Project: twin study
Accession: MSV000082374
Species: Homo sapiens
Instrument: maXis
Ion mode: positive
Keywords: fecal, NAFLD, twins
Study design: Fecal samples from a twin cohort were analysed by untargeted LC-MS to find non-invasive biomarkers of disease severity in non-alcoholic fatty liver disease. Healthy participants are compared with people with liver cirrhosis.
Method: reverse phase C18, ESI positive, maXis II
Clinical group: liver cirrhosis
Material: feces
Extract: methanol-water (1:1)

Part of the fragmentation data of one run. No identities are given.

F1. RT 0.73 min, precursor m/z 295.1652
295.1635   100 / 293.1570   32 / 260.0628   19 / 87.1049   15 / 172.0287   14 / 86.1029   14 / 215.1267   13 / 225.1209   13 / 119.0594   13 / 118.0345   12 / 176.0716   12 / 151.0903   11 / 280.0856   10 / 148.0777   9 / 149.1025   9 / 206.0900   9 / 233.0739   9 / 130.0899   9 / 175.0434   9 / 249.1606   9 / 226.1068   9 / 160.0580   8 / 251.1409   8 / 84.0822   8 / 232.1223   8 / 177.2184   7 / 178.0589   7 / 196.0735   7 / 232.0972   7 / 188.1083   7 / 198.0899   7 / 228.9197   7 / 161.0560   7 / 229.0465   7 / 194.0788   5 / 205.1327   5

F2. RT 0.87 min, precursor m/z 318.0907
300.0863   100 / 318.0925   56 / 201.1235   44 / 166.0269   37 / 301.0803   31 / 135.0566   25 / 167.0884   23 / 167.0265   21 / 168.0151   20 / 299.0997   20 / 184.0401   20 / 159.0772   18 / 199.0564   17 / 300.0175   16 / 173.1606   16 / 177.0735   16 / 136.0542   15 / 162.0912   15 / 184.0699   15 / 273.1366   15 / 138.0374   14 / 184.0145   14 / 225.0994   14 / 301.2228   14 / 134.0591   13 / 188.0688   13 / 307.6707   13 / 140.0295   13 / 156.0643   13 / 229.0986   12 / 165.0126   12 / 224.0912   12 / 247.1258   12 / 260.0903   12 / 106.0652   11 / 173.1165   11

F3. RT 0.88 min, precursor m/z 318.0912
300.0804   100 / 166.0194   35 / 167.0289   28 / 318.0902   13 / 301.0833   10 / 299.1223   10 / 116.0374   10 / 165.0108   10 / 159.0699   9 / 316.1691   9 / 267.1070   9 / 135.0512   9 / 213.1218   8 / 108.0437   8 / 138.0389   8 / 182.0978   8 / 189.0864   8 / 155.1277   8 / 196.0494   8 / 87.0999   7 / 168.0676   7 / 173.1132   7 / 141.0641   7 / 167.0885   7 / 211.0840   7 / 257.1150   6 / 96.0464   6 / 114.0430   6 / 136.0812   6 / 153.0462   6 / 166.0821   5 / 149.0323   5 / 152.0685   5 / 194.8313   5 / 260.1312   5 / 147.0479   5

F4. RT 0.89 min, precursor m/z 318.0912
300.0789   100 / 166.0196   48 / 318.0940   31 / 301.0880   22 / 167.0284   19 / 247.1278   12 / 300.1502   11 / 187.0726   8 / 261.1046   8 / 136.0768   7 / 233.1025   7 / 316.1576   7 / 204.0593   6 / 135.0632   6 / 86.0981   6 / 141.0684   6 / 213.0994   6 / 261.0748   5 / 125.0608   5 / 176.1009   5 / 184.0683   5 / 227.0930   5 / 178.0914   5 / 201.1126   5 / 302.0774   5 / 299.1046   5 / 316.1342   5 / 118.0857   4 / 152.0679   4 / 173.1306   4 / 202.1131   4 / 260.1011   4 / 273.0777   4 / 313.1530   4 / 112.1134   4 / 136.0538   4

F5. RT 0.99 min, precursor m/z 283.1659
283.1653   100 / 174.0180   11 / 194.1134   11 / 183.1167   10 / 154.0837   9 / 228.7948   9 / 262.1272   9 / 190.0788   8 / 128.0699   8 / 180.1018   8 / 210.1345   8 / 110.0715   8 / 111.0952   8 / 164.0586   8 / 123.0695   8 / 156.1017   8 / 197.1252   8 / 179.0788   7 / 188.1500   7 / 265.1351   7 / 168.0191   7 / 192.1034   7 / 115.0551   6 / 181.0862   6 / 245.0282   6 / 98.0577   6 / 173.0715   6 / 210.0502   6 / 120.0549   5

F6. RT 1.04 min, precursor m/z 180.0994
136.0725   100 / 121.1017   86 / 89.0577   77 / 164.0714   77 / 99.0400   71 / 109.0646   66 / 123.0798   46

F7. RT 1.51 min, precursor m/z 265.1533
120.0816   100 / 265.1507   56 / 219.1535   18 / 76.0235   7 / 220.1328   6 / 247.1538   6 / 235.2206   5 / 103.0532   5 / 152.0705   5 / 163.0863   5 / 248.0402   5 / 134.1050   5 / 150.0560   5 / 147.1112   5 / 256.1109   5 / 260.1281   5 / 118.0655   4 / 122.0648   4 / 166.1076   4 / 173.1118   4 / 186.0581   4 / 136.0710   4 / 242.8827   4 / 122.0915   4 / 202.1567   4 / 249.1077   4 / 104.0525   4 / 177.0794   4 / 220.0921   4 / 158.0797   3 / 146.1012   3 / 191.9353   3 / 183.1485   3 / 150.1144   3 / 223.0864   3 / 247.0127   3

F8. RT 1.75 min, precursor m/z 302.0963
302.0933   100 / 168.0482   47 / 135.0546   18 / 269.1138   12 / 136.0753   9 / 154.0853   8 / 137.0831   7 / 170.0419   4 / 268.1103   4 / 167.0317   4 / 155.0920   3 / 300.1722   3 / 169.0519   3 / 86.0995   3 / 166.0321   3 / 282.0479   2 / 119.0612   2 / 122.0602   2 / 224.1348   2 / 158.0952   2 / 84.0749   2 / 186.9841   2 / 252.1122   2 / 110.0563   2 / 176.9771   2 / 270.1334   2 / 147.0659   2 / 208.1313   2 / 161.0931   2 / 205.0533   1 / 267.1137   1 / 225.1451   1 / 240.1205   1 / 262.1250   1 / 269.0828   1 / 300.1044   1

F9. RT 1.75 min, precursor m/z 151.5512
137.0829   100 / 137.0164   17 / 138.0314   11 / 133.0922   10 / 136.0402   9 / 108.0774   8 / 94.0676   8 / 89.0542   8 / 118.9519   6 / 125.1001   5

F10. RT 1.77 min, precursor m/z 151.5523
137.0845   100 / 109.0908   27 / 108.0835   19 / 138.0795   12 / 106.0536   9 / 148.0183   8 / 126.0314   7 / 137.0161   7 / 139.0215   7 / 81.0331   5 / 94.0585   5 / 136.0722   4 / 94.0440   4 / 138.9332   4

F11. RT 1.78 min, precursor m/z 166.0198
166.0207   100 / 84.9597   14 / 80.0519   12 / 105.0361   10 / 146.9942   8 / 98.9863   7 / 159.0303   7 / 85.0264   6 / 131.0605   6 / 115.0044   5 / 139.0181   5 / 109.0650   4

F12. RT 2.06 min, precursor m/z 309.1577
309.1566   100 / 280.1227   37 / 225.0773   26 / 275.0890   16 / 307.1633   9 / 231.0629   7 / 203.0876   5 / 276.0949   5 / 173.0527   4 / 153.0679   4 / 289.1959   3 / 290.1002   3 / 291.1876   3 / 301.7290   3 / 225.2102   3 / 283.1683   3 / 292.1147   3 / 219.0438   3 / 215.0019   3 / 226.0770   3 / 125.0207   3 / 249.1266   3 / 213.0141   3 / 272.1133   3 / 307.0623   3 / 129.0253   2 / 217.1363   2 / 299.0611   2

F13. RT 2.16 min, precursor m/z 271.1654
271.1680   100 / 150.0681   10 / 263.1173   10 / 155.0364   9 / 136.0790   9 / 134.0962   8 / 171.1125   8 / 211.1430   8 / 254.0980   8 / 229.0917   7 / 158.0903   7 / 161.0995   7 / 184.0746   7 / 218.1270   7 / 195.0501   7 / 117.0557   6 / 134.9974   6 / 125.0077   6 / 144.1077   6 / 234.0819   6 / 238.0688   6 / 130.0864   5 / 182.1138   5 / 241.0294   5 / 182.0726   5 / 212.1112   5

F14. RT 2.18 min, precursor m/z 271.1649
271.1661   100 / 182.0795   16 / 171.1133   12 / 269.1432   12 / 136.0742   10 / 149.0362   10 / 183.0606   10 / 143.0598   10 / 167.1174   9 / 97.0666   9 / 116.0750   9 / 196.0908   9 / 154.0857   8 / 121.0639   8 / 123.1024   8 / 259.1200   8 / 144.1016   8 / 121.0286   8 / 187.0594   8 / 264.0721   8 / 186.0884   7 / 195.0759   7 / 211.1279   7 / 83.0537   7 / 126.0892   7 / 161.1180   7 / 189.0527   7 / 200.0558   7 / 225.1600   7 / 94.0554   6 / 103.0505   6 / 192.1026   6 / 98.0966   6 / 248.0991   6 / 198.9447   6 / 211.0955   6

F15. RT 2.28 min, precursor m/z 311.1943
311.1958   100 / 193.0973   47 / 211.1070   34 / 309.1345   31 / 129.1012   23 / 200.0954   19 / 165.1014   18 / 210.0987   18 / 218.0657   17 / 229.1246   17 / 211.1410   17 / 130.0676   16 / 309.1790   16 / 269.0493   16 / 219.1234   15 / 121.0331   13 / 212.1185   13 / 146.0576   13 / 237.1221   13 / 164.1249   12 / 141.0832   12 / 102.0631   12 / 170.0742   12 / 292.1400   12 / 137.1077   11 / 173.0678   11 / 86.0806   11 / 279.0754   11 / 255.1116   11 / 194.0946   10 / 280.1431   10 / 302.1811   10 / 130.0515   10 / 158.0904   10 / 293.1496   10 / 210.1339   9

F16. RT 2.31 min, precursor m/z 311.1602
311.1605   100 / 309.1807   41 / 209.1288   17 / 193.0997   14 / 112.0378   10 / 211.1072   8 / 147.0911   5 / 83.0483   4 / 293.1534   4 / 268.1228   4 / 199.0873   4 / 86.0929   3 / 111.0637   3 / 295.1212   3 / 278.1023   3 / 183.0702   3 / 110.0568   3 / 176.0573   3 / 124.0617   3 / 182.0848   3 / 235.1074   2 / 292.1510   2 / 235.1737   2 / 143.0567   2 / 279.1142   2 / 150.0782   2 / 173.0356   2 / 264.1356   2 / 179.0674   2 / 208.0928   2 / 238.1093   2 / 239.1236   2 / 97.0281   2 / 101.0594   2 / 167.0785   2 / 210.1329   2

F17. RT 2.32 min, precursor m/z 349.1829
349.1839   100 / 331.1242   15 / 208.0699   12 / 230.1215   12 / 170.0964   10 / 263.1376   10 / 271.1047   10 / 332.1396   9 / 188.1094   9 / 234.0866   9 / 211.0897   8 / 168.0802   8 / 169.0760   8 / 182.0924   7 / 198.0773   7 / 121.0990   7 / 185.0695   7 / 347.1397   7 / 144.1114   7 / 206.0849   7 / 152.1370   7 / 280.1566   7 / 212.0645   6 / 227.0965   6 / 158.0941   6 / 201.0299   6 / 203.0398   6 / 215.1208   6 / 307.1143   6 / 137.0665   6 / 132.1006   6 / 135.1115   6 / 196.0772   6 / 338.1741   6 / 181.0869   6 / 347.1686   6

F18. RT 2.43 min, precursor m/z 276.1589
276.1603   100 / 265.0825   22 / 263.0681   18 / 97.0747   16 / 81.0319   15 / 247.0753   14 / 98.0604   14 / 178.0803   14 / 140.0860   14 / 190.0816   13 / 179.0913   13 / 237.0917   13 / 167.0836   12 / 219.0790   12 / 191.0843   11 / 121.0699   11 / 131.1301   10 / 235.0764   10 / 207.0798   10 / 202.1001   9 / 158.0752   8 / 240.0785   8 / 217.0738   8 / 139.0542   8 / 106.0657   7 / 161.1020   7 / 163.1268   7 / 146.0695   7 / 171.1044   7 / 247.1265   7 / 121.0838   7 / 128.0614   7 / 129.0671   7 / 184.0960   7 / 201.0470   6 / 220.1301   6

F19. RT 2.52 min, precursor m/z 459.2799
89.0606   100 / 133.0856   58 / 86.0964   33 / 271.1283   25 / 177.1142   25 / 134.0892   20 / 444.2282   20 / 441.1654   20 / 191.0828   19 / 215.0815   19 / 457.1999   18 / 84.0816   18 / 141.0681   17 / 170.0808   17 / 188.0666   17 / 172.0801   16 / 150.0732   15 / 145.0655   15 / 457.2263   15 / 326.1567   14 / 119.0490   13 / 119.0718   13 / 129.0648   13 / 174.0723   13 / 211.0786   13 / 234.1568   13 / 400.1753   13 / 122.0569   12 / 346.7004   12 / 398.1929   12 / 456.2021   12 / 185.0843   12 / 243.0505   12 / 385.1577   12 / 192.0645   12 / 227.0687   12

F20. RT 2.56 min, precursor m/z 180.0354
180.0354   100 / 165.0121   61 / 137.0164   13 / 166.0109   5 / 166.0301   4 / 140.0712   4 / 105.0611   3 / 138.0194   3 / 158.0198   3 / 123.0144   3 / 136.0786   3 / 98.9756   2 / 120.0754   2 / 121.0516   2 / 161.1345   2 / 168.0663   2 / 93.0550   2

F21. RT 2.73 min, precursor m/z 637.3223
637.3232   100 / 344.1721   48 / 343.1653   32 / 345.1766   11 / 469.2567   7 / 285.1600   6 / 211.1220   6 / 269.1286   6 / 271.1429   5 / 284.1510   4 / 512.2368   4 / 633.8417   4 / 89.0596   3 / 225.1361   3 / 270.1371   3 / 209.1078   3 / 210.1152   3 / 329.1491   2 / 133.0863   2 / 470.2583   2 / 197.1072   2 / 634.3363   2 / 212.1282   2 / 283.1427   2 / 198.1147   2 / 164.0704   2 / 239.1516   2 / 195.0930   2 / 468.2505   2 / 224.1292   2 / 223.1224   2 / 346.1776   1 / 136.0759   1 / 177.1120   1 / 299.1773   1 / 635.3046   1

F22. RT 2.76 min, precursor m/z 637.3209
344.1707   100 / 637.3255   86 / 343.1638   72 / 345.1767   37 / 285.1584   27 / 133.0846   19 / 269.1259   18 / 329.1481   15 / 271.1470   13 / 164.0688   11 / 635.3076   10 / 195.0878   9 / 211.1203   9 / 197.1079   9 / 209.1091   8 / 89.0593   8 / 120.0801   8 / 284.1554   8 / 225.1351   7 / 257.1231   7 / 270.1403   7 / 327.1458   7 / 166.0819   6 / 196.1017   6 / 198.1121   6 / 276.1518   6 / 484.2452   6 / 341.1352   5 / 194.1009   5 / 469.2673   5 / 224.1307   5 / 225.0934   5 / 250.1187   5 / 254.1421   5 / 210.1204   5 / 117.0641   5

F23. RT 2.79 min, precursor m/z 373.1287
355.1145   100 / 271.0947   65 / 126.0907   47 / 313.1090   43 / 281.0792   39 / 170.0620   28 / 228.0828   22 / 241.0929   20 / 322.6652   20 / 288.1255   19 / 356.1134   19 / 298.0833   19 / 373.1317   19 / 165.0645   18 / 140.0652   17 / 295.0945   17 / 189.1029   17 / 83.0864   16 / 109.0875   15 / 371.1279   14 / 314.1188   13 / 205.0793   13 / 253.0852   13 / 301.1521   13 / 86.0945   13 / 306.1404   13 / 139.0631   12 / 282.1102   12 / 308.1286   11 / 200.1627   11 / 239.0642   11 / 161.0585   10 / 257.1052   10 / 128.0577   10 / 309.0472   10 / 171.0675   10

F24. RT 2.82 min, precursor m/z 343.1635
343.1633   100 / 169.0802   10 / 156.0785   10 / 297.1513   9 / 270.1175   9 / 215.0813   8 / 296.1924   7 / 131.0668   6 / 324.0773   6 / 160.0782   6 / 200.2118   6 / 291.2030   6 / 107.0871   5 / 190.1116   5 / 188.1623   5 / 269.1047   5 / 332.1780   5 / 256.1506   5 / 305.0950   5 / 145.0775   5 / 231.1340   5 / 260.0820   5 / 191.0537   5 / 324.1763   5 / 146.0668   4 / 317.1697   4 / 148.0611   4 / 150.1417   4 / 227.0723   4 / 328.2483   4 / 112.0754   4 / 140.0708   4 / 181.0997   4 / 194.0617   4 / 216.1008   4 / 239.1352   4

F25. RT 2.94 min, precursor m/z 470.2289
345.1450   100 / 346.1468   26 / 287.1402   15 / 347.1578   10 / 288.1382   9 / 180.0983   9 / 199.1252   7 / 213.1379   7 / 317.1472   7 / 269.1270   7 / 227.1174   6 / 285.1217   6 / 225.1058   6 / 126.0914   6 / 162.0883   6 / 198.0751   5 / 213.0989   5 / 83.0881   5 / 470.2253   5 / 226.1111   5 / 468.2999   5 / 239.1167   5 / 214.1109   5 / 138.0538   4 / 157.0918   4 / 266.1178   4 / 182.1006   4 / 345.0915   4 / 167.0910   4 / 412.2217   4 / 137.0615   4 / 148.0750   4 / 272.1133   4 / 273.1234   4 / 327.1334   3 / 166.0500   3

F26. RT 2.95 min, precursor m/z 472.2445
472.2453   100 / 345.1458   27 / 287.1413   16 / 347.1611   14 / 346.1486   6 / 470.2316   5 / 329.1516   4 / 269.1264   4 / 241.1332   3 / 348.1638   3 / 126.0883   3 / 183.0926   3 / 227.1190   3 / 302.1336   3 / 273.1195   2 / 167.0868   2 / 224.1080   2 / 213.1047   2 / 182.0968   2 / 194.0827   2 / 169.0894   2 / 267.1173   2 / 286.1344   2 / 455.2140   2 / 181.0861   2 / 213.1387   2 / 330.1208   2 / 215.1107   2 / 317.1436   2 / 349.1610   2 / 83.0820   2 / 454.2324   2 / 168.0969   2 / 303.1714   2 / 162.0871   2 / 225.1141   2

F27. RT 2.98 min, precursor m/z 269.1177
175.0765   100 / 269.1145   71 / 176.0787   39 / 121.0662   37 / 251.1126   32 / 169.0945   18 / 155.0638   16 / 193.0653   16 / 244.0985   15 / 96.0590   15 / 131.9228   13 / 131.0485   12 / 157.0721   12 / 160.0608   12 / 229.1209   12 / 136.0022   12 / 148.0831   12 / 190.0723   12 / 82.0666   11 / 173.0594   11 / 209.1072   11 / 206.1022   11 / 95.0842   10 / 213.1063   9 / 219.0934   9 / 152.0439   9 / 115.0536   9

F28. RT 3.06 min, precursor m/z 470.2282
301.1570   100 / 302.1459   21 / 269.1841   13 / 128.0715   13 / 213.1068   13 / 345.1743   12 / 470.2322   12 / 213.1645   11 / 467.2791   10 / 161.0985   9 / 427.3175   9 / 301.1241   9 / 453.2966   9 / 185.1357   9 / 256.1591   8 / 121.0658   8 / 199.1313   8 / 335.0798   8 / 241.1352   8 / 286.1306   8 / 464.2649   8 / 400.1208   8 / 159.1190   7 / 285.1659   7 / 119.0855   7 / 451.3212   7 / 454.2877   7 / 368.6772   7 / 468.1653   7 / 411.0224   7 / 426.3160   7 / 168.0809   6 / 215.1378   6 / 327.1034   6 / 114.0575   6 / 197.1056   6

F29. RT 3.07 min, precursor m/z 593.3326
593.3392   100 / 591.3158   84 / 299.1403   66 / 466.2315   55 / 345.1801   41 / 467.2410   28 / 301.1635   23 / 468.2454   23 / 344.1657   21 / 303.1670   19 / 329.1494   15 / 343.1637   15 / 166.0873   15 / 408.2330   15 / 180.1026   14 / 300.1365   14 / 231.1072   13 / 212.1264   13 / 136.0724   12 / 269.1250   12 / 229.1375   12 / 406.2178   11 / 211.1152   11 / 289.1542   10 / 346.1793   10 / 255.1147   10 / 347.1922   10 / 124.0766   9 / 244.1316   9 / 469.2490   9 / 255.1461   9 / 139.0485   9 / 465.2083   9 / 223.1487   8 / 297.1082   8 / 318.1599   8

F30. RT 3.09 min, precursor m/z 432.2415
414.2362   100 / 144.0444   69 / 432.2387   67 / 293.2109   50 / 243.0892   48 / 192.1425   37 / 146.0258   34 / 413.3095   28 / 139.1128   28 / 288.1188   26 / 167.0865   24 / 206.1015   23 / 83.0844   22 / 380.2220   22 / 314.1483   22 / 207.1136   20 / 229.1057   19 / 181.1118   18 / 430.3105   18 / 120.0132   17 / 205.0993   17 / 242.0926   17 / 180.1011   16 / 204.0753   16 / 225.1292   16 / 228.1071   16 / 244.1392   16 / 337.2094   16 / 391.2644   16 / 126.0871   15 / 146.9991   15 / 250.1273   15 / 415.2317   15 / 298.1697   15 / 85.0096   14 / 147.1150   14
